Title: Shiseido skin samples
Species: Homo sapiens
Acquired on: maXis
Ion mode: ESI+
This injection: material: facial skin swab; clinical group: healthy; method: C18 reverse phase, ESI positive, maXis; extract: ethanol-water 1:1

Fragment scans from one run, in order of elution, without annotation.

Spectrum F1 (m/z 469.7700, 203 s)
strong (>30%): 133.085 177.111 89.059
medium (5-30%): 221.139 283.173 265.164 239.149 243.150 131.069 199.122
weak (<5%): 327.203 461.265 175.095 134.087 178.118 87.044 371.229 107.071 219.124 223.154 406.263 448.231

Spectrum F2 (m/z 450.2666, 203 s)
strong (>30%): 133.084 177.110 89.061
medium (5-30%): 243.161 239.153 288.117 133.973 433.222 283.167 156.074 219.120 356.841 450.271 221.136 347.154 366.902 254.891 345.103 414.710 316.017 415.262 388.888

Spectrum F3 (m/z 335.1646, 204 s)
strong (>30%): 333.059
medium (5-30%): 218.095 233.065 240.112 133.085 89.060 262.131 277.092 284.132 175.077 189.038 313.161 196.083 252.082 174.068 292.133 321.120 251.081 183.074 233.783 295.097 314.155

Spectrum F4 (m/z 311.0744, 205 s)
strong (>30%): 156.075 156.011 245.102
medium (5-30%): 218.021 108.044 155.068
weak (<5%): 236.030 219.019 154.060 230.080 157.012 92.051 173.059

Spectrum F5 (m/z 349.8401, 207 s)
strong (>30%): 349.842
medium (5-30%): 233.072 133.081 89.058 177.116 174.070 240.110 313.212 189.051 303.879 212.071 166.087 272.890 262.125 119.052 184.168 267.040 304.102 336.154 284.135 149.053 152.056

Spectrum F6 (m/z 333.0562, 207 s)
strong (>30%): 331.205 239.866 264.109 299.251 203.911 251.863 306.162 296.913 230.087 123.112 195.033 310.932 237.061 278.077 316.032 330.944 294.921
medium (5-30%): 233.068

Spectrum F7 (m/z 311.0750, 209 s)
strong (>30%): 311.077 156.075 157.078
medium (5-30%): 253.078 252.912 181.119 204.930 308.909 97.065 294.914 177.128 224.965 218.021 309.127 219.863 244.007 308.971 171.115 295.100
weak (<5%): 192.922

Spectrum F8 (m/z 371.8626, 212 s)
strong (>30%): 89.061 133.085 177.114 221.138 283.172 284.135
medium (5-30%): 220.096 174.067 308.953 240.109 277.122 234.124 239.101 309.975 152.054 293.143 298.109 236.055 196.086 265.157 285.138 215.059

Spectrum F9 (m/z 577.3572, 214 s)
strong (>30%): 221.142 89.059 133.087 177.112 571.334 265.162 131.070 571.826 175.090 569.342
medium (5-30%): 199.122 568.856 445.917 577.357 572.335 239.146 347.172 271.130 252.870 375.799 287.146 559.211

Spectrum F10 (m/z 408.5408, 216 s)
strong (>30%): 133.085 89.059 233.067 177.114
medium (5-30%): 277.094 196.084 166.090 221.137 265.165 188.105 189.044 134.089 210.117 174.071 251.076 155.099 283.175 205.097 271.127 285.176 239.149 306.144

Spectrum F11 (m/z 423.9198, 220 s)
strong (>30%): 133.086 177.111 89.060 283.188
medium (5-30%): 195.123 263.148 309.186 222.142 221.139 161.125 178.119 332.709 102.067 164.109 136.102 188.102 138.139 199.130 259.094 386.823 370.364 117.091

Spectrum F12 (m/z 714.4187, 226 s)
strong (>30%): 133.085 177.112 714.423 221.133
medium (5-30%): 265.167 155.099 178.115 243.159 485.296 89.065 283.173 287.175 415.252 219.118 117.089 309.187 712.421 266.164 631.341 237.154 371.224 570.349

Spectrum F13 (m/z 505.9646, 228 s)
strong (>30%): 133.085 89.059 177.111 221.136
medium (5-30%): 283.172 155.097 102.067 199.126 124.079 131.070 327.200 265.166 146.092 134.090 178.114 117.090 164.103 459.277 239.148 309.187 175.095 168.107

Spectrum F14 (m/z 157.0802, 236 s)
strong (>30%): 157.082
medium (5-30%): 102.970 84.959 138.990 133.061
weak (<5%): 97.100 115.940

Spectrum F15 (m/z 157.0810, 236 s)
strong (>30%): 157.082
medium (5-30%): 123.012 84.958 114.014 102.968 137.975

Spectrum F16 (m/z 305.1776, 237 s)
strong (>30%): 245.150
medium (5-30%): 246.159 269.181 178.080
weak (<5%): 95.050 278.937 211.060 303.136 303.122 289.069

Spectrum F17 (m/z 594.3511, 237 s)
strong (>30%): 89.061 177.112 221.137 492.048 283.166 329.231 168.104 466.493 133.084 311.865 244.150 575.562 435.213 113.068 491.462 199.127 438.737 233.069 347.887 581.482 434.316 577.653

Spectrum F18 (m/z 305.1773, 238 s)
strong (>30%): 245.151
medium (5-30%): 268.925 293.356 271.080 121.107 257.047 246.152 190.090 260.911 113.057 171.017 199.168 196.911 289.076 285.096
weak (<5%): 293.147 219.050 191.063 245.233

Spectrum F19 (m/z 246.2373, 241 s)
strong (>30%): 246.241
weak (<5%): 130.099 102.099 202.230 228.227 237.268

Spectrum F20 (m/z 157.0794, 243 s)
strong (>30%): 157.083
medium (5-30%): 133.978 117.955 84.963
weak (<5%): 112.073 123.079

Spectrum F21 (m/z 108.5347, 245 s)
strong (>30%): 87.002 96.009 100.032 93.071 90.948

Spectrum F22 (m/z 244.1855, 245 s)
strong (>30%): 226.182 227.184
medium (5-30%): 180.176 111.082 164.150 138.127 145.020 198.183 181.159 163.147 244.187 172.065 228.182 197.012 225.977
weak (<5%): 200.015 226.268 97.103 133.964 139.107

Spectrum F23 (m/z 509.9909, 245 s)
strong (>30%): 133.086 177.108 507.492 239.145 89.060 437.231
medium (5-30%): 226.093 164.103 497.259 476.307 479.735 111.074 365.672 325.981 498.983 284.184 277.092 150.076 239.173 481.260 498.488 262.108

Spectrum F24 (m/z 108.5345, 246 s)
strong (>30%): 98.511 97.029
medium (5-30%): 80.016 90.527 100.128 99.358
weak (<5%): 99.527

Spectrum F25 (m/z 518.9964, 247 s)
strong (>30%): 133.084 498.495 496.475 507.501 517.072 441.820 288.201 243.854 458.896
medium (5-30%): 339.986 508.012 442.483 89.070 283.182 328.200 261.128 469.789 517.143 318.348 406.886 489.498 101.059

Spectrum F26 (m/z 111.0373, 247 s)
strong (>30%): 79.002 109.038 97.035
medium (5-30%): 82.066

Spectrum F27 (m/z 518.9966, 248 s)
strong (>30%): 507.490 451.498 508.004 502.898 516.503 516.629 508.870 319.193 103.078 240.111 457.310 481.713 425.848 246.918 340.988
medium (5-30%): 500.940 161.114 501.668 260.119 321.931 416.702 498.500

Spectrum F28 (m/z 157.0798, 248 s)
strong (>30%): 157.082
medium (5-30%): 142.983 102.963 138.988

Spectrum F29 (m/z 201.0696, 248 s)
strong (>30%): 193.002 173.045 169.173 177.980

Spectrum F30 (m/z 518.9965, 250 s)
strong (>30%): 507.498 177.112 233.064 89.062
medium (5-30%): 441.332 407.014 516.286 442.136 500.419 109.064 147.106 486.100 516.512 80.056 506.420 327.195 185.946 392.285 451.485 117.089 242.906 276.136

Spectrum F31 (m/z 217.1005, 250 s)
strong (>30%): 217.102
medium (5-30%): 197.999 198.953 155.068 158.028

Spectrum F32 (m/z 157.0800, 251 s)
strong (>30%): 157.083
medium (5-30%): 106.970 138.989
weak (<5%): 120.975

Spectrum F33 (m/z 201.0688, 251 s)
strong (>30%): 201.070
medium (5-30%): 157.970 182.900 197.082 155.975 124.039 141.962 184.971

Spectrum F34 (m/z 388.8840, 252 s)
strong (>30%): 329.204 388.889 359.869 203.082 330.224 310.912 275.849 183.086 103.078 290.009 369.237 303.829 333.938 370.930 245.068 247.870 353.869 296.939 387.209
medium (5-30%): 151.066 368.867 292.868

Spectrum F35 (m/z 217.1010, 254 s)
strong (>30%): 217.104
medium (5-30%): 176.963 201.147 170.157
weak (<5%): 172.074

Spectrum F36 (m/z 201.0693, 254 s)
strong (>30%): 165.136 179.985 100.933 177.953 182.971 138.121

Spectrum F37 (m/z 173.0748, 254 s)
strong (>30%): 173.078 97.957
medium (5-30%): 116.001 167.948 144.133 124.971 133.978 152.079 138.020 156.964

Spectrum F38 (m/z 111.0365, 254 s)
strong (>30%): 99.013 82.022 88.027 87.004 79.016 87.989 111.040 97.028

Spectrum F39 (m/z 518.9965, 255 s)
strong (>30%): 507.498
medium (5-30%): 319.011 133.086 80.056 211.091 516.777 471.075 177.113 268.112 503.516 330.968 467.457 112.995 516.519 199.149 221.117 369.457 404.483 299.922 425.827 320.912 426.921

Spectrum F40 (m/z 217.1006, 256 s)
strong (>30%): 217.103
medium (5-30%): 93.107 191.059 199.135 179.034
weak (<5%): 188.977 198.042 105.031

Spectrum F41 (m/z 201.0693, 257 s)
strong (>30%): 201.073
medium (5-30%): 183.148 194.989 182.983 165.136 183.129 184.972 188.962

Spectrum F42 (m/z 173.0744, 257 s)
strong (>30%): 173.077
medium (5-30%): 133.979 112.104 132.019 84.083

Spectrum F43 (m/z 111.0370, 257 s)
strong (>30%): 88.022 79.017 97.026 77.995 87.002 108.019
medium (5-30%): 88.041

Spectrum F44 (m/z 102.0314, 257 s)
strong (>30%): 97.027 88.024 99.534
medium (5-30%): 97.529 88.524

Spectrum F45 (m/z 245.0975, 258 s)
strong (>30%): 143.080 135.079 227.010 188.124

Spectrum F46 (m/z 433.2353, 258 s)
strong (>30%): 245.139
medium (5-30%): 397.228 263.074 227.122 415.229 262.126 388.986 283.122 416.214 189.145 330.398 246.135 356.435 171.105 341.192 361.142 414.859 285.177 203.049 403.865 350.879 165.072

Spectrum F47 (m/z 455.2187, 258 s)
strong (>30%): 177.113 453.283 237.786 446.314 103.039 89.059 440.254 147.096 305.844 425.714 263.871 297.055 87.044 216.908 307.148 367.091 245.127 314.845 237.145 429.848 356.940 347.068

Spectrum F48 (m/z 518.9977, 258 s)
strong (>30%): 133.083 498.487 507.492 498.995 133.054 431.716 502.920 517.296 177.118 393.752 414.682 409.224 87.041 161.122 217.118 233.155 516.510 404.498 419.155 257.180 347.146 180.076

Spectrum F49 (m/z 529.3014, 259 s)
strong (>30%): 529.309 133.086 526.833
medium (5-30%): 103.071 166.092 519.495 117.091 454.971 428.699 237.014 467.829 327.018 526.802 191.148 511.274 388.892 452.008 483.922 346.029 145.085 223.162 327.200

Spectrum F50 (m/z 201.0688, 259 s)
strong (>30%): 179.983 174.988 162.008 137.084 194.990

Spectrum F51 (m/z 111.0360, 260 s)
strong (>30%): 99.531 108.537 105.022
medium (5-30%): 88.520 90.523 97.027
weak (<5%): 94.373

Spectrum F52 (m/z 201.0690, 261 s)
strong (>30%): 201.071
medium (5-30%): 182.991 162.006 158.966
weak (<5%): 176.977

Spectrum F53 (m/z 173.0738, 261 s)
strong (>30%): 173.077
medium (5-30%): 104.007 97.989

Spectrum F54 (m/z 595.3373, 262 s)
strong (>30%): 592.858 593.372 103.073 133.085 471.907 445.104 377.218 262.051
medium (5-30%): 117.090 386.477 376.205 590.738 134.092 234.108 317.099 593.321 454.773 181.107 189.136 577.394 329.892 480.506

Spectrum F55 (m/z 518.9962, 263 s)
strong (>30%): 507.502 498.494 516.503
medium (5-30%): 410.915 228.903 499.156 474.821 475.210 276.963 342.912 498.452 197.114 369.778 268.003 215.140 454.949 517.332 395.982 102.032 270.987 391.813 509.489

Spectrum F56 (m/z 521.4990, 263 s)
strong (>30%): 507.493 498.502 507.993 246.879
medium (5-30%): 317.155 348.963 511.005 377.235 519.326 428.851 269.098 519.496 261.010 390.972 498.654 221.946 466.956 283.169 340.933 235.157 504.018 427.225

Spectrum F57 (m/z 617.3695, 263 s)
strong (>30%): 617.361 614.881
medium (5-30%): 103.074 493.135 147.103 133.080 486.819 556.628 614.376 598.903 335.139 310.187 454.278 191.129 615.200 409.862 571.346 583.477 464.874 144.077 221.134 429.281

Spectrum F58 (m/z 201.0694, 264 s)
strong (>30%): 201.073
medium (5-30%): 176.980
weak (<5%): 160.025

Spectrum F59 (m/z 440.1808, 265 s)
strong (>30%): 440.187
medium (5-30%): 431.182 232.993 186.989 367.023 317.213 409.025 189.163 223.133 133.085 312.028 319.164 429.497 155.003 196.070 219.175 274.848
weak (<5%): 95.082 190.985 233.035 208.989 333.011

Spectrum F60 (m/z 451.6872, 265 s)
strong (>30%): 440.186 440.685 431.184
medium (5-30%): 449.259 367.010 317.213 349.008 407.331 205.002 186.988 213.011 431.699 257.078 175.096 201.175 333.009 284.255 441.183 338.324 159.112 238.157 103.072

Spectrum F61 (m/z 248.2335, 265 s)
strong (>30%): 248.235
medium (5-30%): 149.131 191.116 87.047 156.179 243.052 229.016

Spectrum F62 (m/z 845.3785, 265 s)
strong (>30%): 845.391 669.358 375.059 493.326
medium (5-30%): 453.331 471.349 454.340 199.023 670.366 494.349 574.856 476.314 472.574 512.336 343.121 511.330 364.114 370.071 434.160 714.008 759.568 602.538

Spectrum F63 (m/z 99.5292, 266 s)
strong (>30%): 99.531 97.529 88.022
